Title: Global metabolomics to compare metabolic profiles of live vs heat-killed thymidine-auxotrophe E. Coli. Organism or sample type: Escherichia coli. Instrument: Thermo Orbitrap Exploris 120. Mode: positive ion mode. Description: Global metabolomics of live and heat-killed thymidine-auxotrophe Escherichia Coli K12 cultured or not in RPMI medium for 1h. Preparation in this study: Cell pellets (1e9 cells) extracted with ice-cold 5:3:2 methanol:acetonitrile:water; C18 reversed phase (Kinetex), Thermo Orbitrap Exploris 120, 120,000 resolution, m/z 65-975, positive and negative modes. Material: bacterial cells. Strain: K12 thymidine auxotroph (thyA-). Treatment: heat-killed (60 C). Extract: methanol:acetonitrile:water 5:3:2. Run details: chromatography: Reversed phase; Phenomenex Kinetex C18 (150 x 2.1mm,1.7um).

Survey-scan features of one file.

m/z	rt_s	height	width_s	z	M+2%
202.078	61	8.2e5	2	-	-
82.537	61	6.4e5	24	-	-
112.018	61	3.5e5	1	-	-
171.993	61	2.6e5	13	-	-
111.550	62	9.9e4	63	-	-
185.985	62	3.5e4	6	-	-
111.020	63	9.3e5	4	-	-
100.510	63	4.9e5	5	-	-
112.520	63	4.0e4	3	-	-
304.892	63	3.9e4	52	-	-
181.996	63	6.1e4	16	-	-
112.018	63	3.4e5	2	-	-
195.993	63	1.7e5	3	-	-
202.078	63	8.3e5	3	-	-
68.994	63	8.2e4	2	-	-
186.956	64	4.8e5	5	-	-
158.003	64	2.8e5	9	-	-
183.989	64	4.1e4	60	-	-
113.964	64	5.1e5	26	-	-
73.532	64	1.3e5	14	-	-
172.977	65	3.1e5	16	-	-
90.507	65	2.4e5	6	-	-
102.536	65	4.9e4	16	-	-
112.520	65	3.7e4	1	-	-
118.528	65	1.4e5	5	-	-
249.957	65	3.6e4	44	-	-
202.078	66	8.1e5	1	-	-
125.986	66	1.6e5	23	-	-
111.020	66	7.6e5	1	-	-
112.018	66	3.4e5	2	-	-
68.994	66	8.3e4	6	-	-
202.078	67	8.0e5	1	-	-
155.003	67	6.9e4	50	-	-
83.038	67	6.2e4	8	-	-
80.050	67	6.1e4	45	-	-
252.071	67	4.3e4	12	-	-
87.004	67	2.0e5	41	-	-
224.076	67	4.4e4	39	-	-
185.985	67	3.8e4	9	-	-
171.993	68	2.4e5	3	1	-
97.515	68	2.6e5	38	-	-
130.008	68	5.1e4	57	-	-
202.078	68	8.3e5	5	-	-
195.993	68	1.6e5	5	-	-
131.974	68	1.6e5	61	-	-
145.035	69	3.8e4	55	-	-
91.028	69	1.1e5	58	-	-
82.065	69	3.5e4	42	-	-
81.521	69	7.6e5	2	-	-
70.013	69	2.7e5	3	-	-
77.999	69	1.3e5	5	-	-
182.985	70	6.4e5	26	-	-
159.969	70	2.7e5	11	1	-
100.076	70	1.3e5	63	-	-
201.008	70	3.8e5	16	-	-
219.019	70	7.1e4	53	-	-
81.521	70	7.1e5	1	-	-
148.019	70	4.0e4	56	-	-
112.018	71	3.1e5	4	-	-
112.520	71	3.8e4	6	-	-
79.018	71	3.9e5	33	-	-
148.977	72	1.6e5	46	-	-
119.086	72	1.5e5	4	-	-
151.035	72	8.0e4	62	-	-
68.994	72	6.4e4	4	-	-
213.185	72	3.6e4	63	-	-
186.956	72	5.1e5	14	-	-
171.993	72	2.5e5	5	1	-
130.967	72	1.5e5	49	-	-
118.086	72	1.4e5	14	-	-
118.528	72	1.4e5	6	-	-
159.969	72	3.0e5	6	-	-
81.521	73	7.6e5	2	-	-
77.999	73	1.3e5	4	-	-
224.989	73	4.5e4	61	-	-
150.014	73	3.7e4	61	-	-
158.003	73	2.7e5	4	-	-
118.086	73	1.3e5	3	-	-
81.521	74	7.7e5	4	-	-
120.024	74	3.4e4	53	-	-
110.542	74	8.2e4	60	-	-
68.994	74	6.3e4	1	-	-
223.064	75	6.3e4	55	-	-
82.537	75	6.6e5	34	-	-
176.972	75	3.6e5	51	-	-
112.018	75	3.2e5	7	-	-
202.078	75	8.1e5	1	-	-
79.018	75	3.7e5	1	-	-
114.074	75	1.1e5	53	-	-
236.939	76	5.4e4	43	-	-
158.003	76	2.7e5	3	-	-
88.023	76	8.7e4	55	-	-
101.096	76	7.9e4	52	-	-
68.993	77	7.5e4	3	-	-
159.969	77	2.8e5	2	-	-
119.086	77	1.6e5	5	-	-
202.078	78	8.2e5	6	-	-
158.003	78	2.6e5	4	-	-
171.993	78	2.3e5	3	-	-
77.999	78	1.3e5	6	-	-
170.488	78	5.3e4	59	-	-
267.268	78	3.5e4	62	-	-
181.996	78	5.6e4	4	2	-
119.086	78	1.6e5	4	-	-
87.081	78	8.9e4	49	-	-
81.521	79	7.1e5	3	-	-
68.994	79	7.7e4	8	-	-
71.029	79	4.4e4	6	-	-
70.013	79	3.0e5	24	-	-
186.956	80	4.8e5	3	-	-
99.011	80	5.0e4	11	-	-
276.897	80	3.8e4	55	-	-
110.020	80	9.1e5	2	-	-
100.510	80	4.3e5	3	-	-
99.531	80	2.8e5	11	-	-
179.493	80	3.6e4	42	-	-
110.020	81	9.7e5	2	-	-
111.020	81	7.6e5	9	-	-
331.916	81	4.2e4	60	-	-
73.532	81	1.2e5	12	-	-
171.993	81	2.2e5	3	-	-
77.999	81	1.2e5	4	-	-
79.018	82	4.3e5	23	-	-
202.078	82	8.3e5	1	-	-
83.038	83	7.0e4	8	-	-
201.008	83	3.5e5	33	-	-
199.988	83	2.3e5	52	-	-
329.160	83	5.3e4	2	-	-
113.964	83	4.8e5	5	-	-
99.531	83	2.8e5	2	-	-
195.993	83	1.7e5	14	-	-
125.986	83	1.5e5	19	-	-
186.131	83	5.3e4	51	-	-
223.988	84	3.7e5	43	-	-
158.003	84	2.7e5	21	-	-
202.078	84	8.1e5	2	-	-
171.993	84	2.3e5	19	-	-
156.966	84	8.8e4	48	-	-
83.536	84	7.7e4	58	-	-
181.996	84	5.9e4	5	2	-
186.956	85	5.0e5	11	-	-
159.969	86	2.9e5	18	-	-
99.531	86	2.8e5	21	-	-
118.528	86	1.4e5	11	-	-
73.532	86	1.2e5	12	-	-
112.018	86	3.0e5	6	-	-
185.985	86	3.5e4	4	-	-
202.078	86	8.3e5	2	-	-
181.996	86	6.1e4	2	-	-
105.016	86	4.5e4	46	-	-
195.993	87	1.7e5	5	1	-
181.996	87	4.7e4	1	-	-
81.521	88	7.2e5	12	-	-
141.959	89	5.8e5	61	-	-
113.964	89	4.6e5	4	-	-
195.993	89	1.5e5	3	-	-
202.078	89	8.4e5	4	-	-
223.988	89	3.9e5	10	-	-
119.086	89	1.7e5	20	-	-
121.065	89	1.1e5	55	-	-
182.029	89	7.2e4	38	-	-
219.047	89	6.8e4	61	-	-
74.096	89	4.1e4	28	-	-
110.020	90	9.7e5	3	-	-
68.994	90	7.2e4	9	-	-
82.022	90	3.6e4	2	-	-
112.018	91	2.9e5	5	-	-
185.985	91	3.4e4	5	-	-
154.967	91	7.7e4	56	-	-
497.731	91	3.6e4	2	-	-
112.018	92	2.8e5	2	-	-
141.114	93	6.6e5	55	-	-
118.086	93	1.5e5	25	-	-
118.528	94	1.3e5	2	-	-
99.512	95	9.5e5	5	-	-
100.510	95	4.0e5	24	-	-
200.972	95	3.2e5	59	-	-
182.962	95	6.9e4	60	-	-
202.078	95	8.1e5	5	-	-
70.013	95	2.0e5	6	-	-
467.801	95	3.6e4	39	-	-
485.812	95	4.3e4	29	-	-
184.961	96	3.5e4	48	-	-
202.078	96	8.0e5	3	-	-
142.117	96	4.5e4	61	-	-
83.038	97	5.4e4	11	-	-
303.884	97	5.0e4	55	-	-
186.956	98	5.2e5	9	1	-
204.967	98	9.8e4	50	-	-
227.983	98	4.1e4	14	-	-
99.512	99	9.0e5	1	-	-
194.118	99	2.3e5	2	-	-
102.128	99	1.8e5	3	-	-
796.634	99	1.2e5	1	3	-
210.112	99	7.1e4	2	-	-
173.078	100	6.0e4	2	-	-
384.537	100	1.7e5	1	3	-
828.610	100	1.1e5	1	-	-
829.279	100	7.3e4	1	-	-
608.481	100	6.3e4	1	-	-
608.732	100	6.1e4	1	-	-
90.109	100	5.7e4	1	-	-
576.803	100	4.7e4	1	-	-
200.996	100	3.7e4	13	-	-
315.686	100	1.3e5	1	-	-
178.123	100	3.6e4	2	-	-
824.641	101	4.4e5	1	3	-
272.179	101	1.2e5	1	2	-
842.614	101	5.2e4	1	3	-
857.417	101	4.4e4	1	-	-
831.969	101	3.9e4	1	3	-
618.983	101	3.7e4	1	-	-
443.743	101	1.6e5	1	2	-
838.645	101	1.1e5	1	3	-
195.123	101	9.1e4	2	-	-
217.105	101	8.1e4	2	-	-
357.877	101	6.6e4	1	-	-
654.984	101	6.5e4	1	3	-
382.686	101	4.5e4	1	-	-
376.190	101	4.0e4	1	-	-
153.139	102	2.3e5	2	1	-
597.624	102	1.5e5	1	3	-
357.213	102	1.2e5	1	-	-
192.138	102	5.8e4	2	-	-
791.794	102	4.7e4	2	2	-
630.646	102	9.8e4	1	3	-
791.544	102	4.6e4	1	2	-
112.520	102	4.3e4	3	-	-
337.679	102	7.9e5	1	2	-
239.149	102	4.0e5	2	1	-
261.131	102	1.4e5	2	-	-
256.175	102	8.6e4	2	-	-
886.762	102	6.4e4	1	-	-
571.309	102	5.9e4	1	-	-
884.756	102	5.4e4	1	3	-
504.246	102	5.0e4	1	-	-
487.923	102	4.7e4	1	-	-
674.351	103	1.5e5	1	1	-
589.710	103	1.0e5	1	-	-
589.309	103	8.7e4	1	-	-
560.293	103	8.2e4	1	-	-
802.297	103	8.1e4	1	-	-
802.548	103	7.1e4	1	-	-
687.674	103	6.7e4	1	3	-
663.669	103	6.1e4	1	3	-
275.110	103	5.6e4	2	-	-
802.047	103	4.1e4	1	-	-
253.128	103	4.0e4	1	-	-
352.198	103	2.8e5	1	2	-
674.992	103	1.7e5	1	3	-
652.575	103	8.6e4	1	-	-
485.676	103	8.4e4	1	-	-
488.265	103	5.8e4	1	-	-
485.877	103	5.4e4	1	-	-
844.656	103	4.1e4	2	-	-
650.350	103	3.4e4	1	-	-
300.202	103	2.9e5	1	1	-
283.175	103	1.9e5	1	-	-
374.688	103	1.8e5	1	2	-
305.157	103	8.4e4	1	-	-
520.611	103	7.2e4	1	3	-
519.028	103	7.2e4	2	-	-
471.269	103	6.5e4	1	-	-
485.476	103	5.2e4	1	-	-
672.836	103	5.0e4	1	2	-
606.593	103	5.0e4	1	-	-
468.755	103	2.7e5	1	2	-
314.181	103	7.8e4	1	-	-
349.708	103	5.4e4	1	-	-
319.136	103	5.4e4	1	-	-
229.137	103	4.1e4	2	-	-
710.840	103	3.4e4	1	-	-
681.874	104	1.4e5	1	-	-
682.125	104	9.1e4	1	-	-
455.214	104	6.4e4	1	-	-
344.228	104	4.1e5	1	1	-
568.837	104	1.3e5	1	2	-
327.201	104	9.2e4	1	-	-
288.679	104	8.7e4	1	-	-
326.705	104	8.1e4	1	-	-
225.110	104	3.7e4	3	-	-
81.521	104	6.2e5	8	-	-
358.207	104	1.0e5	1	-	-
710.144	104	8.8e4	1	-	-
388.254	104	3.2e5	1	-	-
378.200	104	1.1e5	1	-	-
455.255	104	7.1e4	1	-	-
387.696	104	5.0e4	1	-	-
419.726	105	5.1e5	1	2	-
432.280	105	2.6e5	1	-	-
330.174	105	2.2e5	1	2	-
659.341	105	9.3e4	1	-	-
540.308	105	9.2e4	1	-	-
838.445	105	6.5e4	1	-	-
730.360	105	9.6e4	2	-	-
483.287	105	7.8e4	1	-	-
262.097	105	2.1e5	2	-	-
476.307	105	2.1e5	1	-	-
345.221	105	1.0e5	1	-	-
588.303	105	6.9e4	2	-	-
130.159	106	5.5e5	3	-	-
379.708	106	3.0e5	1	-	-
520.333	106	1.5e5	2	-	-
513.287	106	4.6e5	1	2	-
550.792	106	2.9e5	1	2	-
564.359	106	1.1e5	1	-	-
90.007	106	5.3e4	5	-	-
189.149	106	6.8e5	2	-	-
211.130	106	5.0e5	1	-	-
99.014	106	3.3e5	67	-	-
562.821	106	3.1e5	1	-	-
215.125	106	1.8e5	1	-	-
253.141	106	1.5e5	1	-	-
213.148	106	1.5e5	2	-	-
167.999	106	9.5e4	1	-	-
303.058	106	7.7e4	1	-	-
171.138	107	9.6e5	2	-	-
403.233	107	4.1e5	15	-	-
191.562	107	2.5e5	3	-	-
446.170	107	6.1e5	1	-	-
459.257	107	6.1e5	2	-	-
211.056	107	6.1e5	2	-	-
384.050	107	6.0e5	2	-	-
65.805	107	5.9e5	1	-	-
304.107	107	5.2e5	2	-	-
622.171	107	5.2e5	2	-	-
252.064	107	4.1e5	1	-	-
176.143	107	3.4e5	3	-	-
661.154	107	3.2e5	2	-	-
203.070	107	2.9e5	1	-	-
170.030	107	2.7e5	2	-	-
199.548	107	2.6e5	2	-	-
265.097	107	2.1e5	1	-	-
159.080	107	1.9e5	2	-	-
77.999	107	1.7e5	9	-	-
76.779	107	1.7e5	2	-	-
162.044	107	1.6e5	3	-	-
111.044	107	6.2e5	2	-	-
385.058	107	6.0e5	3	-	-
105.070	107	5.7e5	2	-	-
659.156	107	5.7e5	2	-	-
313.093	107	5.0e5	2	-	-
363.238	107	4.6e5	3	-	-
191.543	107	3.5e5	1	-	-
69.033	107	3.1e5	1	-	-
262.022	107	2.8e5	2	-	-
195.993	107	2.7e5	15	-	-
239.175	107	2.2e5	2	-	-
100.076	107	2.2e5	8	-	-
296.118	107	1.8e5	2	-	-
314.091	107	1.8e5	2	-	-
203.085	107	1.7e5	7	-	-
380.056	107	1.7e5	3	-	-
188.092	107	1.6e5	2	-	-
68.994	107	1.4e5	5	-	-
255.157	107	1.4e5	4	-	-
110.522	108	5.2e5	4	-	-
171.049	108	3.4e5	2	-	-
182.557	108	3.0e5	3	-	-
74.096	108	2.7e5	4	-	-
443.090	108	2.3e5	2	-	-
971.654	108	1.1e5	4	-	-
385.220	108	5.5e5	2	-	-
149.081	108	2.9e5	2	-	-
902.465	108	2.7e5	1	-	-
115.964	108	2.3e5	9	-	-
90.008	108	2.1e5	9	-	-
169.122	108	2.1e5	2	-	-
902.320	108	1.7e5	2	-	-
102.092	108	1.5e5	5	-	-
170.096	108	1.5e5	4	-	-
118.086	108	2.3e5	9	-	-
131.070	108	1.6e5	2	-	-
369.086	108	1.2e5	2	-	-
249.112	109	7.0e5	2	-	-
99.014	109	3.6e5	2	-	-
171.149	109	2.1e5	35	-	-
345.227	109	1.5e5	2	-	-
111.039	109	3.0e5	7	-	-
262.037	109	1.8e5	2	-	-
375.029	109	2.8e5	3	-	-
185.154	109	1.7e5	2	-	-
425.215	109	1.4e5	14	-	-
126.972	109	1.1e5	6	-	-
172.133	109	1.0e5	2	-	-
255.232	109	9.3e4	10	-	-
441.246	109	5.2e5	3	1	-
97.515	109	3.4e5	16	-	-
131.974	109	2.6e5	9	-	-
125.986	109	1.4e5	5	-	-
257.168	109	1.3e5	2	-	-
119.536	109	1.3e5	75	-	-
167.999	109	1.2e5	8	-	-
117.960	109	9.8e4	6	-	-
225.146	109	8.7e4	2	-	-
200.996	109	8.6e4	6	-	-
172.977	109	7.8e4	4	-	-
194.115	109	6.7e4	1	-	-
74.060	109	5.6e4	4	-	-
94.045	110	4.4e5	15	-	-
